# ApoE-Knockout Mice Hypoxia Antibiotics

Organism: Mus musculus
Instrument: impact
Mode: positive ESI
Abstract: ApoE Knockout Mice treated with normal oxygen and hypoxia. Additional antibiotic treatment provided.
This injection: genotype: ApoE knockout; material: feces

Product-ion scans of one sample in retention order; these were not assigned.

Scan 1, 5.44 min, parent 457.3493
# m/z	Relative intensity
457.3491	100
454.7542	6
334.7247	6
187.1439	6
187.1148	5
174.1042	5
169.0206	6
164.9983	6
154.9994	5
147.1165	6
124.0360	5
92.0545	7
85.0293	6

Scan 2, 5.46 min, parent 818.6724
# m/z	Relative intensity
736.5141	6
656.6131	6
639.6102	8
638.6106	22
346.7926	7
300.3045	9
284.0005	8
282.2752	30
282.0011	6
269.1966	7
264.2595	6
257.2192	6
252.2768	11
197.0153	7
186.0753	6
185.0736	10
184.0740	100
140.0706	6
137.1281	7
126.0535	8
125.0917	6
95.0825	6

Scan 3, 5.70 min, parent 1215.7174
# m/z	Relative intensity
754.5266	6
508.4758	8
490.4624	7
367.1418	20
366.1387	100
305.9808	4
235.1102	4
205.0890	7
204.0870	71
204.0469	4
195.1331	5
187.0803	11
186.0750	25
184.0705	17
169.0776	5
168.0664	4
150.0854	5
146.9813	7
144.0652	11
138.0546	10
126.0545	10
49.9140	4

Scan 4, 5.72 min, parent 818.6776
# m/z	Relative intensity
761.4740	6
658.6208	9
639.6110	11
638.6056	33
620.5939	11
538.2977	7
462.2828	7
338.3436	7
301.2860	8
300.2912	10
299.0969	7
283.9985	10
283.2812	9
282.2769	23
265.2527	6
264.2648	9
255.2047	6
185.0743	10
184.0717	100
124.9982	6
105.0722	6
90.0592	8

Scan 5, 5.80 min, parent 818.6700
# m/z	Relative intensity
657.6190	9
656.6278	7
656.5791	8
641.6104	6
639.6061	14
638.6097	22
636.6214	6
635.5010	7
620.5939	14
356.3513	9
314.2376	6
300.2884	11
284.8139	6
284.0079	8
283.2776	13
282.2783	16
266.2488	6
264.2678	17
186.0762	7
185.0750	11
184.0742	100
146.9789	10

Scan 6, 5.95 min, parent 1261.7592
# m/z	Relative intensity
573.5270	4
572.5222	7
554.5146	2
368.1455	4
367.1420	18
366.1398	100
205.0905	5
204.0876	81
187.0791	3
186.0760	39
168.0649	5
144.0640	4
138.0547	4
126.0536	3

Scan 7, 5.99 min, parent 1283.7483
# m/z	Relative intensity
1283.7484	100
1280.7427	7
1228.7577	5
783.6104	4
754.5129	3
745.0999	5
519.4708	4
368.1479	5
367.3477	4
367.1351	3
366.1371	40
366.0921	3
366.0588	4
283.2761	4
274.0984	5
205.0963	5
204.0855	21
186.0733	8
168.0667	5
144.0679	7
138.0579	4
86.0955	4

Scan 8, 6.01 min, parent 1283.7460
# m/z	Relative intensity
1283.7451	100
1280.7256	3
1160.0127	3
1083.5277	4
918.6160	8
868.4576	4
782.5411	3
573.5615	5
554.5125	3
421.1012	4
400.8929	4
367.1425	10
366.1393	27
366.0739	4
283.0220	5
204.0874	26
187.0805	5
186.0755	17

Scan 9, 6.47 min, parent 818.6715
# m/z	Relative intensity
800.4827	6
657.6160	8
656.6169	6
640.6039	7
639.6151	11
638.6083	29
621.5952	7
620.5842	7
356.3551	8
307.2486	6
301.2957	6
300.2858	8
299.1415	8
282.2795	23
279.1891	6
265.2774	8
264.2727	11
252.2693	9
232.1299	13
184.0720	100
183.1345	13
105.1090	6

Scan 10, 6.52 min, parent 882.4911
# m/z	Relative intensity
882.4988	22
880.4758	16
754.7139	6
740.5137	7
577.5091	7
498.3008	6
494.2904	7
385.1693	6
381.0066	7
307.9707	6
306.9830	23
305.9798	100
285.9935	9
283.0187	6
275.9610	6
268.0037	6
265.2483	7
257.9672	6
230.1505	7
184.0748	7
146.9814	8
104.1089	13

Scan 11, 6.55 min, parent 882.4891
# m/z	Relative intensity
882.4902	29
880.4739	9
850.4366	7
802.5296	7
783.5730	9
542.3113	7
497.3147	7
337.1120	11
306.9834	41
305.9810	100
296.1084	7
289.9893	7
284.9983	9
268.0123	9
233.2333	7
215.1265	7
184.0670	12
181.0219	7
163.1339	9
160.0859	7
146.0197	7
86.0974	8

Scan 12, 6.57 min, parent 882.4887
# m/z	Relative intensity
882.4894	23
880.4798	13
740.5315	5
739.4470	6
590.1077	5
586.3646	6
578.5332	6
551.2799	6
452.1722	6
307.9845	8
306.9822	34
305.9814	100
305.9235	5
303.9858	9
284.0003	13
282.3225	5
266.2562	5
241.2478	5
240.1016	6
184.0746	6
104.1098	7
102.0850	7
